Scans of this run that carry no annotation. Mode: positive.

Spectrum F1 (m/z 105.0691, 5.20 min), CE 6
103.0534  5, 105.0691  100

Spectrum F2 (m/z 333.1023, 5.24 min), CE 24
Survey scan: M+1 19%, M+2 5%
115.0390  2, 117.9899  2,
140.1401  2, 162.0323  2,
216.0857  2, 230.0449  64,
231.0491  6, 264.1631  3,
277.0524  3, 333.1029  100

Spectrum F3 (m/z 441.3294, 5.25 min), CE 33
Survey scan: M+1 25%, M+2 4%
102.0910  100, 103.0934  3,
123.1175  17, 124.1202  5,
128.1061  4, 138.0541  5,
140.1407  7, 184.0708  3,
258.1699  5, 441.3326  3

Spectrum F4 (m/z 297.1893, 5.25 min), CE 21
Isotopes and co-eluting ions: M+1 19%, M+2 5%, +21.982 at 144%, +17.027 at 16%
103.0739  67, 117.0535  100,
133.0865  43, 133.1017  45,
134.0932  45, 134.1022  53,
183.0662  95, 205.1200  46,
236.1066  40, 265.1199  67

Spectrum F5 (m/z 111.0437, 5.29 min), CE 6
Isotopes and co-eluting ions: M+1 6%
110.0607  5, 111.0070  2,
111.0437  100, 111.0787  9

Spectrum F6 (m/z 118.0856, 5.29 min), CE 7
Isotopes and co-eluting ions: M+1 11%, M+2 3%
102.0532  1, 118.0855  100

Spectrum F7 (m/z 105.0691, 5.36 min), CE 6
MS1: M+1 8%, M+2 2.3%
103.0536  8, 105.0689  100

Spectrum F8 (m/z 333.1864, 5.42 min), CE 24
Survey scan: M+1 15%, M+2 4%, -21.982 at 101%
111.0777  3, 115.0541  2,
125.0216  2, 143.0843  2,
144.1004  2, 188.1520  3,
230.0452  41, 231.0478  2,
277.0519  6, 333.1861  100

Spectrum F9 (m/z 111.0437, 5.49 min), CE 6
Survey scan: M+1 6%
110.0577  2, 110.1028  1,
111.0207  1, 111.0437  100,
111.0809  4

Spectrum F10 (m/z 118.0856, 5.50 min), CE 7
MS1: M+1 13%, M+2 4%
104.0665  1, 118.0856  100

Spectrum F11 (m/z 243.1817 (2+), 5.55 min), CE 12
102.0911  100, 103.0939  3,
123.1158  29, 124.1194  5,
128.1055  3, 184.1677  4,
243.1816  29, 302.1950  35,
303.1980  5, 424.3008  5

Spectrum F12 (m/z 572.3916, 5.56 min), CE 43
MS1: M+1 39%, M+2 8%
109.1012  51, 111.1148  64,
111.1303  11, 113.1314  89,
127.1493  31, 129.0571  24,
283.0708  17, 298.8065  44,
299.1560  45, 406.1126  100

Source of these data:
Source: Homo sapiens
Mass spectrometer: Agilent 6550 QTOF
Material: follicular fluid
Method: RPLC positive mode
Sample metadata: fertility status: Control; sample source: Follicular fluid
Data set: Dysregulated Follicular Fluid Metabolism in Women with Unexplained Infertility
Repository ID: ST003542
